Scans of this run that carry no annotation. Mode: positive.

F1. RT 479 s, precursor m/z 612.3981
103.037 2
117.090 3
144.072 2
175.134 2
177.119 2
237.121 2
273.187 3
275.123 2
314.198 2
318.203 2
327.169 2
331.177 2
333.233 2
335.130 3
337.214 2
343.215 3
359.875 2
389.228 3
396.237 2
492.297 2
506.322 2
509.676 2
519.434 2
525.852 2
577.646 2
583.389 12
583.898 4
612.395 100

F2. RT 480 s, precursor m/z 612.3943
99.078 4
108.081 4
139.067 2
144.077 2
161.017 2
174.034 2
211.069 2
217.072 2
271.154 2
279.227 2
331.171 3
331.209 3
343.222 2
371.262 2
389.222 3
479.049 2
539.385 2
552.007 2
552.361 3
566.808 2
576.891 3
583.388 6
583.895 6
584.385 5
590.366 2
612.395 100

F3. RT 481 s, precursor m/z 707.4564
79.061 7
108.084 6
117.095 9
154.021 6
175.131 8
236.057 8
330.182 11
361.829 6
364.297 7
373.237 11
375.193 7
376.208 6
403.077 6
403.225 7
405.199 6
416.262 6
457.286 6
469.124 6
477.679 6
484.779 7
529.317 7
598.442 6
643.433 7
645.008 6
671.443 26
671.938 11
705.435 6
707.453 100

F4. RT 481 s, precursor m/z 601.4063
111.118 27
115.073 35
117.056 94
117.091 44
175.136 40
255.154 38
301.150 41
313.162 34
331.174 54
331.205 35
363.227 25
369.305 25
371.236 49
389.223 100
391.231 26
429.252 34
445.234 35
445.768 35
447.255 69
447.293 32
448.258 40
505.299 82
506.301 39
526.347 26
561.358 26
563.337 95
598.872 27
599.394 38

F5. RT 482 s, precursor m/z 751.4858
108.088 2
110.094 2
117.070 3
117.090 5
135.118 3
137.110 2
157.104 3
175.138 5
180.090 3
186.126 2
217.108 3
219.126 3
278.909 2
286.227 2
301.100 2
309.226 3
314.203 3
320.147 3
344.227 2
377.213 3
425.312 3
437.243 3
560.359 3
718.419 3
722.996 3
725.433 2
727.956 3
751.484 100

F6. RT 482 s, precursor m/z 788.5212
87.045 2
89.059 3
108.086 3
144.092 3
157.124 3
175.136 3
175.170 3
183.109 2
202.095 3
204.150 2
233.165 2
291.233 2
313.193 4
314.238 2
393.198 3
403.232 3
621.431 3
699.996 3
700.485 5
730.989 3
756.447 2
780.985 2
784.996 2
785.483 3
786.020 4
786.492 3
786.922 2
788.520 100

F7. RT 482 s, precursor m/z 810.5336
117.092 5
133.101 5
144.075 5
230.136 5
242.856 5
247.163 4
259.124 5
268.175 4
333.232 5
373.228 4
540.016 5
566.286 5
597.093 4
638.403 5
638.740 5
722.506 4
743.778 4
744.027 5
773.481 9
774.496 7
775.489 4
803.083 5
803.861 4
806.506 7
807.542 4
807.998 5
809.026 5
810.537 100

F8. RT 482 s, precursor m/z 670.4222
82.077 9
89.062 9
130.100 10
137.103 10
156.064 11
157.119 10
175.033 11
198.100 12
281.118 10
310.205 12
325.204 18
349.198 10
365.092 10
372.214 12
462.920 10
538.350 10
558.112 10
604.485 9
611.072 10
634.413 18
634.822 10
634.918 37
635.411 25
668.326 9
668.413 17
668.475 10
668.516 11
670.423 100

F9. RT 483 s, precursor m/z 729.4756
89.066 1
103.038 1
108.086 2
115.074 2
117.090 4
131.087 1
133.090 1
139.071 1
157.124 2
175.136 3
233.210 1
297.154 1
351.253 1
371.240 2
373.225 1
389.254 1
447.301 1
449.251 1
450.241 1
507.283 1
537.411 1
545.359 2
692.267 1
693.469 2
700.470 3
700.960 3
727.478 2
729.474 100

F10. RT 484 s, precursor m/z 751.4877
99.081 3
108.088 3
115.075 3
117.093 6
131.071 1
132.097 2
142.943 1
157.100 1
157.124 2
175.135 5
233.175 5
275.138 2
310.154 2
325.206 2
377.186 1
447.300 2
471.240 1
505.338 3
525.405 1
609.380 2
641.448 2
667.388 2
682.451 2
700.719 1
722.490 4
723.979 1
745.766 2
751.487 100

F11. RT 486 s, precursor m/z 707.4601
87.046 2
99.085 1
110.078 1
115.078 1
117.092 2
186.125 1
347.165 1
390.259 1
403.213 1
405.212 1
445.285 2
447.296 1
521.295 1
592.885 1
637.370 1
639.460 1
671.471 1
671.955 1
678.454 4
678.956 3
679.460 1
679.955 1
688.426 1
694.061 1
696.430 1
704.455 1
705.460 1
707.461 100

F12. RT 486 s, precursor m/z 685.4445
99.082 1
103.043 1
114.040 1
117.090 2
157.125 1
163.098 1
175.132 2
187.065 1
209.104 1
227.009 1
245.101 1
294.270 1
325.212 1
343.172 1
361.178 2
373.215 1
419.224 1
457.503 1
477.270 1
483.387 1
535.312 1
651.408 1
656.445 2
656.944 3
657.444 1
657.945 1
683.439 1
685.443 100

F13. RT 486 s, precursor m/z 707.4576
103.036 1
103.078 1
108.087 1
117.090 2
157.124 1
159.137 1
165.091 1
173.133 1
175.138 1
191.093 1
233.174 1
290.128 1
319.177 1
327.228 1
329.162 1
331.209 1
347.167 1
390.251 1
463.251 1
637.360 1
671.448 1
678.452 6
678.945 2
679.444 1
695.429 1
704.440 1
705.455 1
707.456 100

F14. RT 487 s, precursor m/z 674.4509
99.080 47
103.038 71
104.041 28
115.077 32
117.089 66
131.074 43
147.066 32
205.106 24
255.157 25
303.140 36
313.204 58
332.216 42
361.182 30
373.243 25
373.269 25
419.228 100
475.255 27
477.270 90
478.268 31
535.311 51
535.367 35
536.310 40
593.346 60
594.355 39
651.392 59
653.404 28
671.415 26
671.920 28

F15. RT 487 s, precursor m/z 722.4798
87.044 4
99.082 2
108.088 2
117.090 3
131.069 3
199.124 2
233.176 2
305.114 2
321.731 2
333.146 2
391.186 2
429.281 2
487.269 2
487.392 2
565.320 3
586.486 2
662.463 2
667.428 2
685.445 6
685.955 5
686.443 2
699.116 2
711.910 2
718.942 2
719.458 4
719.953 4
720.546 3
722.479 100

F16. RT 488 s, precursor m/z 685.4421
87.043 1
101.095 1
115.073 1
117.090 2
157.122 1
175.130 1
213.107 1
233.177 1
303.144 2
325.208 1
331.206 1
354.079 1
361.184 1
362.181 1
373.183 1
389.254 1
419.220 1
477.279 1
535.297 1
593.348 1
617.671 1
625.733 1
649.427 1
652.408 1
656.440 2
656.936 2
657.443 1
685.442 100

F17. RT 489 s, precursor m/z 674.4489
103.038 72
117.091 64
131.070 31
147.066 42
159.120 27
175.136 29
205.108 26
233.173 23
303.139 26
361.181 71
419.223 30
421.253 24
459.256 29
477.263 100
487.324 22
535.310 100
591.335 23
593.346 58
594.353 48
603.400 22
651.400 41
652.383 42
652.414 30
657.395 27
670.905 23
671.435 37
671.919 24
672.421 35

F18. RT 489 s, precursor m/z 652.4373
103.039 53
117.090 30
161.082 22
219.124 19
233.172 21
255.156 25
317.155 16
327.221 21
337.274 37
373.236 20
375.202 99
376.204 24
387.240 16
389.247 18
415.228 22
433.242 64
434.246 17
447.285 16
491.282 100
549.327 36
583.892 30
596.383 19
607.367 72
613.396 16
619.401 32
619.894 23
649.414 26
649.913 17

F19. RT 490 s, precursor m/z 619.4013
131.067 10
133.101 8
168.001 9
245.943 8
289.942 9
290.931 9
292.927 7
337.264 8
353.954 7
373.959 8
393.972 10
411.985 11
413.978 12
415.972 18
456.986 7
475.990 15
477.990 19
517.310 8
540.006 77
540.998 9
558.021 21
559.017 8
583.391 50
583.897 43
584.394 37
617.425 9
617.888 7
619.404 100

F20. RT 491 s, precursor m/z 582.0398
115.080 16
146.093 12
175.132 15
177.110 12
178.112 13
205.121 13
252.153 12
255.165 13
256.174 14
301.142 35
302.147 14
313.202 14
331.209 18
387.239 22
403.225 22
435.227 12
447.290 15
455.262 12
457.353 12
498.940 14
505.347 17
538.998 13
575.951 13
579.352 26
580.004 12
580.333 17
580.369 13
582.040 100

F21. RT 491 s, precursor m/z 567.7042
97.064 8
108.088 8
115.071 8
127.038 7
144.079 7
186.122 10
226.958 7
255.167 8
261.870 7
291.218 8
313.190 8
321.876 7
323.927 8
382.209 8
389.265 8
411.218 8
429.286 9
437.236 9
440.744 9
445.270 8
447.300 11
448.292 8
465.548 9
481.261 9
512.996 7
553.338 8
565.700 12
567.700 100

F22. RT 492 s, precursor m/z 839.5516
115.078 7
133.087 4
152.113 4
157.123 6
175.134 13
204.186 4
233.178 6
251.055 4
255.176 4
273.187 5
291.212 7
331.166 4
362.929 4
389.257 7
403.152 5
423.265 4
539.279 5
567.324 4
619.427 5
669.387 4
719.481 4
731.282 5
756.482 4
773.422 4
835.516 4
836.537 4
837.545 6
839.551 100

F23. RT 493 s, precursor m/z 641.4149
90.981 1
108.090 1
115.075 2
117.090 2
175.134 2
197.119 1
255.151 2
285.154 1
313.194 2
321.192 2
327.227 1
331.177 2
389.218 4
389.248 1
389.253 1
404.238 1
447.252 2
477.305 2
583.423 1
586.055 2
605.405 2
612.410 9
612.913 7
613.408 3
613.920 1
614.441 1
639.486 1
641.415 100

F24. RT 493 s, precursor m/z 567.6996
101.057 12
117.091 19
143.091 13
152.078 11
158.963 23
158.988 13
177.113 10
182.092 13
226.948 17
247.121 11
304.176 11
311.302 12
328.224 10
349.181 14
387.242 13
389.252 16
429.291 15
439.180 11
481.251 11
495.285 12
505.332 18
549.590 10
551.834 15
553.308 14
564.665 12
565.396 11
566.011 11
567.698 100

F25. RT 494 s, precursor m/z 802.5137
87.043 3
103.038 5
107.088 3
108.085 6
109.061 3
109.105 3
115.075 4
173.078 3
175.130 3
183.137 7
195.149 3
233.173 3
276.870 3
299.252 3
313.200 4
325.214 3
363.153 3
371.230 4
487.329 3
602.431 3
651.460 3
716.535 3
763.359 3
769.473 3
773.519 3
799.510 4
800.966 3
802.514 100

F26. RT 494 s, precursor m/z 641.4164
86.993 1
99.079 2
117.055 2
117.090 2
186.120 2
199.107 1
223.116 1
313.192 1
329.198 1
331.177 1
331.210 1
387.231 1
389.212 2
389.269 1
447.262 1
455.251 1
505.309 2
526.823 1
563.333 1
586.037 2
586.364 1
597.017 1
603.905 1
612.412 10
612.914 7
613.415 3
613.909 1
641.416 100

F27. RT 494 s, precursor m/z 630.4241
115.074 37
117.055 73
118.061 23
147.104 25
175.098 35
233.174 35
313.157 40
331.177 32
331.209 36
389.212 71
389.246 52
390.215 26
390.250 26
447.257 100
447.297 23
448.262 31
487.321 27
493.294 29
503.276 36
505.300 62
506.304 25
545.369 23
563.339 60
620.379 30
621.385 74
622.381 42
622.511 22
628.445 32

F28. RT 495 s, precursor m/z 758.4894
108.086 2
117.090 3
133.084 1
157.120 2
175.136 2
176.132 1
186.122 1
187.111 1
207.122 1
313.199 2
333.160 1
391.189 2
445.272 1
447.292 2
481.868 1
487.333 2
505.335 1
681.404 1
711.452 1
722.462 1
722.500 1
729.484 4
729.982 1
730.492 2
739.485 1
752.065 1
755.451 1
758.488 100

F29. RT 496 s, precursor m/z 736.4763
80.065 1
99.081 1
108.085 4
117.091 3
131.067 1
139.079 1
173.092 1
175.132 2
221.139 1
255.062 1
255.158 1
309.217 1
313.198 1
347.170 1
389.253 2
421.229 1
445.275 1
521.297 2
522.284 1
563.376 1
603.395 1
609.386 1
707.472 2
707.974 2
708.480 1
708.964 1
734.459 1
736.475 100

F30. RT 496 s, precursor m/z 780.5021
97.027 2
99.080 2
131.070 3
133.088 2
151.112 2
157.103 3
174.935 2
175.132 4
271.170 2
313.198 3
319.137 3
349.193 2
372.232 4
389.247 3
418.784 2
505.335 4
590.845 2
619.367 2
639.375 2
670.787 3
722.791 2
744.446 2
751.501 5
752.003 2
759.772 2
773.521 2
778.520 3
780.501 100

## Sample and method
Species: Mus musculus
Instrument: maXis
Time: d1 before treatment
Method: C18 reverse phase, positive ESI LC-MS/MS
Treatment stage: Pre-treatment
Treatment: 2FL in drinking water
Material: feces
